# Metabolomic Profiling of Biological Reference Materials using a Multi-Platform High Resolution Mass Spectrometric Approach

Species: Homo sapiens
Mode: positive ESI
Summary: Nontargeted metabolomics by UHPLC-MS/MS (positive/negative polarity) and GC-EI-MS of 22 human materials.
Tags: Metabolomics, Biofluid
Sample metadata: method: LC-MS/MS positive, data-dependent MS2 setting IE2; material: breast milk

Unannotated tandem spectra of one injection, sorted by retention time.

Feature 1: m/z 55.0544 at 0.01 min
m/z:
53.0025, 53.0389, 55.0545
relative abundance:
19, 37, 100

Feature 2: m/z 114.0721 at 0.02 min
m/z:
72.9371, 86.0712, 90.9476, 91.0573, 108.9582
relative abundance:
100, 14, 61, 13, 15

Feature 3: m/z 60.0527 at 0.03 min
m/z:
59.9612, 60.0446, 60.0527, 60.0810
relative abundance:
1, 100, 82, 64

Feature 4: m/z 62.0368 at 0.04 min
m/z:
58.4035, 58.8424, 59.5212, 60.2106, 62.0369
relative abundance:
2, 2, 6, 2, 100

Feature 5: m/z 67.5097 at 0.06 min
m/z:
56.9650, 59.0221, 60.1904, 60.1933, 60.4403, 65.0387
relative abundance:
100, 7, 6, 6, 5, 10

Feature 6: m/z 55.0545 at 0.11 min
m/z:
53.0025, 53.0389, 55.0545
relative abundance:
16, 32, 100

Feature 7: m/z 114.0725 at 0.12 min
m/z:
72.9370, 86.0711, 90.9475, 91.0572, 108.9581
relative abundance:
100, 13, 56, 12, 11

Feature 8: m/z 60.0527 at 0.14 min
m/z:
54.0059, 60.0527
relative abundance:
1, 100

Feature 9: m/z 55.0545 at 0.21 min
m/z:
53.0025, 53.0389, 55.0545
relative abundance:
17, 36, 100

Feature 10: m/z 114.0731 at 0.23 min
m/z:
72.9370, 86.0711, 90.9476, 91.0572, 108.9582
relative abundance:
100, 13, 54, 12, 12

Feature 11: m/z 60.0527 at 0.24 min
m/z:
60.0446, 60.0527, 60.0809
relative abundance:
100, 88, 72

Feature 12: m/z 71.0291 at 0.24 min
m/z:
50.5161, 53.0026, 53.0389, 54.0341, 55.9346, 58.9979, 59.5213, 68.5263, 69.0270, 71.0291
relative abundance:
11, 11, 16, 6, 12, 20, 83, 80, 7, 100

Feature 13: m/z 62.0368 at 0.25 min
m/z:
53.3004, 55.1758, 57.3267, 59.5212, 62.0368
relative abundance:
3, 3, 3, 5, 100

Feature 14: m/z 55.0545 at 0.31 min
m/z:
53.0025, 53.0389, 55.0545
relative abundance:
17, 35, 100

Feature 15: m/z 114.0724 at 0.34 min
m/z:
72.9371, 73.0467, 86.0712, 90.9476, 91.0572, 108.9582
relative abundance:
100, 4, 13, 59, 12, 12

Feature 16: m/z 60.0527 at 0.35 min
m/z:
54.0058, 60.0527
relative abundance:
1, 100

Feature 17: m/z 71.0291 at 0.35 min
m/z:
53.0025, 53.0389, 55.9347, 56.9651, 58.9981, 59.5213, 60.0215, 62.0238, 68.5264, 71.0291
relative abundance:
9, 10, 20, 8, 12, 100, 9, 7, 85, 77

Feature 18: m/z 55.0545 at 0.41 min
m/z:
51.0233, 53.0025, 53.0389, 55.0545
relative abundance:
2, 14, 35, 100

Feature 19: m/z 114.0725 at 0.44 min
m/z:
72.9370, 86.0711, 90.9475, 91.0572, 108.9581
relative abundance:
100, 13, 58, 14, 12

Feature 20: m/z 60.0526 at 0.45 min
m/z:
55.9537, 60.0527
relative abundance:
1, 100

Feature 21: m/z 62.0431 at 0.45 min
m/z:
54.9856, 59.5212, 62.0432
relative abundance:
2, 3, 100

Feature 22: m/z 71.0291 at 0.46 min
m/z:
53.0024, 55.9346, 56.9651, 58.3741, 58.9980, 59.5213, 60.0218, 68.5264, 69.0268, 71.0290
relative abundance:
12, 7, 7, 5, 16, 100, 6, 53, 6, 62

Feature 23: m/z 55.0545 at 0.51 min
m/z:
53.0025, 53.0389, 55.0545
relative abundance:
15, 38, 100

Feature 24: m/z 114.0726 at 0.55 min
m/z:
72.9371, 86.0712, 90.9476, 91.0572, 108.9581
relative abundance:
100, 13, 56, 12, 13

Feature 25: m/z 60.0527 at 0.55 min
m/z:
59.9610, 60.0446, 60.0527, 60.0810
relative abundance:
1, 100, 83, 66

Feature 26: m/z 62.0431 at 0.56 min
m/z:
59.5213, 62.0432
relative abundance:
5, 100

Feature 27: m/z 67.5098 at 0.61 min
m/z:
52.0752, 55.8717, 56.9650, 59.8453, 63.8724, 67.5099
relative abundance:
5, 5, 100, 5, 6, 11

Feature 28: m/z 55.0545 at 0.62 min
m/z:
51.0233, 53.0025, 53.0389, 55.0545
relative abundance:
2, 17, 38, 100

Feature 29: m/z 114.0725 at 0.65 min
m/z:
72.9371, 73.0468, 86.0712, 90.9476, 91.0573, 108.9582
relative abundance:
100, 4, 12, 58, 15, 14

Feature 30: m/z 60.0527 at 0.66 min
m/z:
51.0730, 54.0058, 60.0527
relative abundance:
1, 1, 100

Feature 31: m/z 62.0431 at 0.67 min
m/z:
59.5212, 62.0432
relative abundance:
6, 100

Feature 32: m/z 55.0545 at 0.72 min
m/z:
53.0025, 53.0389, 55.0545
relative abundance:
15, 36, 100

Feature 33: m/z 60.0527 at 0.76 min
m/z:
54.0059, 60.0527
relative abundance:
1, 100

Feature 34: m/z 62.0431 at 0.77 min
m/z:
54.4119, 59.5213, 62.0432
relative abundance:
2, 4, 100

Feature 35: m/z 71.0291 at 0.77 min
m/z:
50.5161, 53.0025, 53.0388, 55.9347, 56.9649, 58.9980, 59.5213, 60.0218, 68.5264, 71.0291
relative abundance:
9, 10, 11, 9, 13, 14, 100, 10, 67, 85

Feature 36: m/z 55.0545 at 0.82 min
m/z:
53.0025, 53.0389, 55.0545
relative abundance:
16, 35, 100

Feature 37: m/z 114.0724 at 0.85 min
m/z:
72.9370, 86.0711, 90.9475, 91.0572, 108.9581
relative abundance:
100, 13, 55, 13, 12

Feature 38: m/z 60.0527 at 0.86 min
m/z:
54.0060, 60.0527
relative abundance:
1, 100

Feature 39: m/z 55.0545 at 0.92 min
m/z:
51.0232, 53.0025, 53.0389, 55.0545
relative abundance:
2, 15, 37, 100

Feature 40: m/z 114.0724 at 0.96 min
m/z:
72.9370, 86.0712, 90.9476, 91.0572, 108.9581
relative abundance:
100, 11, 57, 13, 12

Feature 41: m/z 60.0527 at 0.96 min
m/z:
54.0057, 60.0527
relative abundance:
1, 100

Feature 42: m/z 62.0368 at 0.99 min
m/z:
59.5213, 62.0369
relative abundance:
6, 100

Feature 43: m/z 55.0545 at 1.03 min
m/z:
51.0233, 53.0025, 53.0389, 55.0545
relative abundance:
2, 16, 33, 100

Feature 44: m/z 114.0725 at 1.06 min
m/z:
72.9371, 86.0712, 90.9476, 91.0573, 108.9581
relative abundance:
100, 13, 60, 14, 13

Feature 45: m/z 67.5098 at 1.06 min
m/z:
54.2080, 56.9650, 59.5234, 67.5100
relative abundance:
5, 100, 6, 12

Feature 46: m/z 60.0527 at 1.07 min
m/z:
54.0057, 60.0527
relative abundance:
1, 100

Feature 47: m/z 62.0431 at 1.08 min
m/z:
53.6984, 54.8862, 62.0432
relative abundance:
2, 1, 100

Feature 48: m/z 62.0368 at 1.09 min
m/z:
59.5212, 62.0369
relative abundance:
6, 100

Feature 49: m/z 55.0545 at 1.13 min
m/z:
51.0232, 53.0025, 53.0389, 55.0545
relative abundance:
2, 16, 37, 100

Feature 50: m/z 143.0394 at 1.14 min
m/z:
72.9370, 73.9376, 83.9296, 90.9475, 97.0075, 114.9661, 119.9507, 120.0234, 125.0231, 132.9760
relative abundance:
9, 6, 5, 6, 17, 7, 16, 100, 9, 7

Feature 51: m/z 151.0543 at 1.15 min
m/z:
78.9969, 97.0075, 132.9686, 133.0077, 151.0534
relative abundance:
10, 100, 5, 13, 78

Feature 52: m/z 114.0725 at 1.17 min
m/z:
72.9371, 86.0712, 90.9476, 91.0573, 108.9582
relative abundance:
100, 12, 57, 13, 13

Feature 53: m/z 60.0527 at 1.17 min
m/z:
54.0057, 60.0527
relative abundance:
1, 100

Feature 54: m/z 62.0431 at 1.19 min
m/z:
50.5161, 58.9980, 59.5213, 60.0218, 62.0432
relative abundance:
5, 20, 100, 5, 75

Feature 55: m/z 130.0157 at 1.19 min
m/z:
78.9969, 88.9901, 97.0075, 102.0218, 107.0007, 120.0236, 120.0323, 130.0171
relative abundance:
15, 4, 100, 10, 9, 25, 5, 9

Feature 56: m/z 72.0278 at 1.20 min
m/z:
55.0545, 57.0575, 59.5213, 59.9988, 60.0216, 60.5201, 60.9955, 69.0268, 69.5252, 72.0278
relative abundance:
68, 25, 15, 14, 56, 100, 21, 36, 60, 71

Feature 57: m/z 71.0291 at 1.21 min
m/z:
50.5160, 58.9980, 59.5213, 60.0217, 68.5264, 69.0268, 71.0291
relative abundance:
7, 19, 100, 10, 63, 7, 66

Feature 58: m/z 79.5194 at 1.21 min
m/z:
56.9650, 58.5047, 59.5213, 60.9866, 67.5099, 71.0290, 76.5151
relative abundance:
100, 4, 4, 5, 28, 9, 23

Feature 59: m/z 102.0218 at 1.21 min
m/z:
60.9866, 60.9955, 78.9969, 79.0058, 84.0112, 97.0075, 102.0217
relative abundance:
5, 9, 15, 8, 5, 100, 35

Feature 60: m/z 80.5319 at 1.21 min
m/z:
53.0025, 53.0389, 56.9650, 58.9610, 58.9980, 60.9578, 69.0239, 71.0291, 72.0278, 78.9969
relative abundance:
15, 45, 18, 14, 22, 99, 13, 100, 33, 13

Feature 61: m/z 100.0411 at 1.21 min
m/z:
58.9979, 77.0082, 82.0136, 95.0187
relative abundance:
100, 58, 93, 12

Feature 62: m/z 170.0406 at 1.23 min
m/z:
86.9925, 105.0032, 107.9596, 119.0299, 123.0136, 128.0191, 137.0406, 147.0244, 147.0496, 165.0352
relative abundance:
23, 100, 19, 21, 37, 57, 20, 86, 23, 35

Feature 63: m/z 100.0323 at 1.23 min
m/z:
58.9980, 77.0082, 82.0136, 95.0188
relative abundance:
94, 50, 100, 9

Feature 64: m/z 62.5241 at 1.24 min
m/z:
58.9980, 59.5213, 59.9988, 60.0216, 60.5201
relative abundance:
23, 100, 4, 19, 9

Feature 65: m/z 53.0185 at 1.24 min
m/z:
50.0155, 51.0233
relative abundance:
44, 100

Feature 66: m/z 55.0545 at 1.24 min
m/z:
53.0025, 53.0389, 55.0545
relative abundance:
16, 35, 100

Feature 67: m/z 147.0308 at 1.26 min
m/z:
86.9925, 101.0193, 101.0253, 105.0031, 106.0038, 111.0093, 119.0298, 123.0136, 129.0208, 137.0405
relative abundance:
15, 10, 10, 54, 10, 5, 100, 16, 47, 83

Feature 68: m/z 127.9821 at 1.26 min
m/z:
68.9821, 82.0137, 86.9926, 100.0242, 105.0032, 110.0085, 118.0347, 123.0136
relative abundance:
34, 31, 60, 100, 82, 15, 36, 16

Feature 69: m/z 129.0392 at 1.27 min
m/z:
69.9828, 83.0142, 86.9926, 87.9932, 101.0250, 105.0031, 106.0039, 119.0294, 119.0358, 124.0144
relative abundance:
30, 27, 17, 58, 100, 29, 94, 19, 37, 22

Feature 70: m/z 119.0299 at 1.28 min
m/z:
58.9979, 59.9304, 59.9406, 59.9987, 77.0081, 78.0090, 83.0140, 91.0540, 101.0250, 119.0298
relative abundance:
4, 43, 27, 9, 5, 10, 12, 6, 100, 48

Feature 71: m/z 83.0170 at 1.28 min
m/z:
58.9980, 59.9988, 60.0217, 71.0290, 72.0279, 80.0342, 81.0331
relative abundance:
11, 13, 9, 100, 24, 63, 8

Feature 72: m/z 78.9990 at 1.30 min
m/z:
56.9650, 67.5099, 76.5150
relative abundance:
100, 22, 28

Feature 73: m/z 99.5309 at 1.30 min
m/z:
56.9650, 57.9350, 58.9980, 77.0082, 82.0136, 95.0188, 97.0077
relative abundance:
13, 6, 77, 36, 100, 6, 6

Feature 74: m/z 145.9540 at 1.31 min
m/z:
82.0136, 86.9924, 100.0241, 105.0031, 110.0084, 118.0345, 123.0136, 128.0190
relative abundance:
5, 10, 23, 20, 11, 9, 6, 100

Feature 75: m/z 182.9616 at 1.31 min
m/z:
84.9595, 134.9986, 153.0092, 154.9071, 155.9745, 160.0516, 162.9934, 164.9832, 169.8941, 172.9776
relative abundance:
9, 41, 47, 21, 12, 8, 100, 13, 7, 15

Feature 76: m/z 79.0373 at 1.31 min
m/z:
56.9650, 67.5099, 76.5151
relative abundance:
100, 21, 25

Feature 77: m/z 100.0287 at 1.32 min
m/z:
58.9980, 77.0082, 82.0136, 95.0189
relative abundance:
81, 38, 100, 7

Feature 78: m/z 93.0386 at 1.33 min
m/z:
56.9650, 64.9548, 72.0279, 74.9375, 79.9417, 93.0367
relative abundance:
87, 100, 8, 10, 26, 13

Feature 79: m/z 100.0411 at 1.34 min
m/z:
58.9980, 77.0083, 82.0137, 95.0187
relative abundance:
100, 56, 97, 11

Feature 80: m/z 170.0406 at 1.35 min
m/z:
86.9926, 105.0032, 107.9598, 123.0137, 128.0188, 129.0199, 137.0408, 147.0242, 147.0507, 165.0354
relative abundance:
21, 100, 26, 31, 67, 17, 19, 64, 33, 18

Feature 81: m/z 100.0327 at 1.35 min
m/z:
58.9980, 77.0082, 82.0136, 95.0188
relative abundance:
100, 51, 100, 12

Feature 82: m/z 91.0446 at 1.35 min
m/z:
56.9651, 61.0106, 65.0387, 71.0291, 72.9371, 73.0467, 75.1000, 79.0212, 80.0343
relative abundance:
62, 13, 12, 63, 100, 68, 9, 19, 35

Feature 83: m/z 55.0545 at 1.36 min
m/z:
53.0025, 53.0389, 55.0545
relative abundance:
14, 36, 100

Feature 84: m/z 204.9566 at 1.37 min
m/z:
90.9765, 159.1166, 163.0750
relative abundance:
100, 5, 12

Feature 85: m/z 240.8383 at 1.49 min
m/z:
74.0238, 112.8956, 114.8930, 120.0111, 122.0268, 151.9833, 153.9990, 168.8537, 180.9034, 195.0271
relative abundance:
18, 58, 86, 48, 31, 100, 10, 6, 13, 10

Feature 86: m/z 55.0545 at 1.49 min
m/z:
53.0025, 53.0389, 55.0545
relative abundance:
18, 36, 100

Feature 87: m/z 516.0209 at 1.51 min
m/z:
86.0963, 104.1067, 146.9808, 162.9546, 206.0549, 222.0285, 331.9324, 353.0510, 369.0249, 389.1214
relative abundance:
5, 13, 8, 10, 65, 100, 5, 31, 16, 8

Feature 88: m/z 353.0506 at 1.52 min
m/z:
146.9815, 206.0549, 353.0515
relative abundance:
18, 100, 11

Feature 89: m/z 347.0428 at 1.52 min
m/z:
86.0963, 162.9558, 206.0546, 222.0286
relative abundance:
5, 20, 5, 100

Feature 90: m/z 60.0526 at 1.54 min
m/z:
60.0446, 60.0527, 60.0557, 60.0810
relative abundance:
25, 23, 3, 100

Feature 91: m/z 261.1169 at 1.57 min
m/z:
98.9839, 104.1069, 105.1102, 106.1116, 107.1144, 127.0042, 185.0762, 261.1172
relative abundance:
5, 66, 100, 13, 19, 5, 5, 75

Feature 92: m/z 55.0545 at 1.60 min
m/z:
53.0025, 53.0389, 55.0545
relative abundance:
19, 40, 100

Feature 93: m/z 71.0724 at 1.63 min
m/z:
53.0024, 53.0388, 56.0498, 56.8754, 58.9770, 63.3172, 65.9447, 67.6714, 68.3255
relative abundance:
67, 70, 100, 16, 15, 17, 15, 15, 16

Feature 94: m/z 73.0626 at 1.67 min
m/z:
55.0181, 55.0545, 73.0647
relative abundance:
12, 100, 29

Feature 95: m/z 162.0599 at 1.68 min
m/z:
60.0810, 85.0283, 102.0912, 103.0388
relative abundance:
84, 19, 21, 100

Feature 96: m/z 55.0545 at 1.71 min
m/z:
51.0233, 53.0025, 53.0389, 55.0545
relative abundance:
2, 14, 33, 100

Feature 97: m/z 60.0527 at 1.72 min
m/z:
59.0688, 60.0446, 60.0527, 60.0810
relative abundance:
1, 25, 36, 100

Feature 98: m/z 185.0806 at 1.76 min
m/z:
57.0337, 83.0490, 87.0998, 103.0389, 111.0443, 121.0646, 125.0598, 139.0752, 167.0702, 185.0780
relative abundance:
20, 23, 18, 12, 21, 9, 13, 9, 24, 100

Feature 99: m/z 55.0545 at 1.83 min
m/z:
53.0025, 53.0389, 55.0545
relative abundance:
16, 34, 100

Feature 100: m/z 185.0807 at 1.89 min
m/z:
57.0337, 83.0489, 93.0698, 111.0439, 121.0646, 123.0438, 125.0596, 139.0751, 167.0699, 185.0789
relative abundance:
16, 15, 16, 20, 19, 23, 24, 27, 58, 100
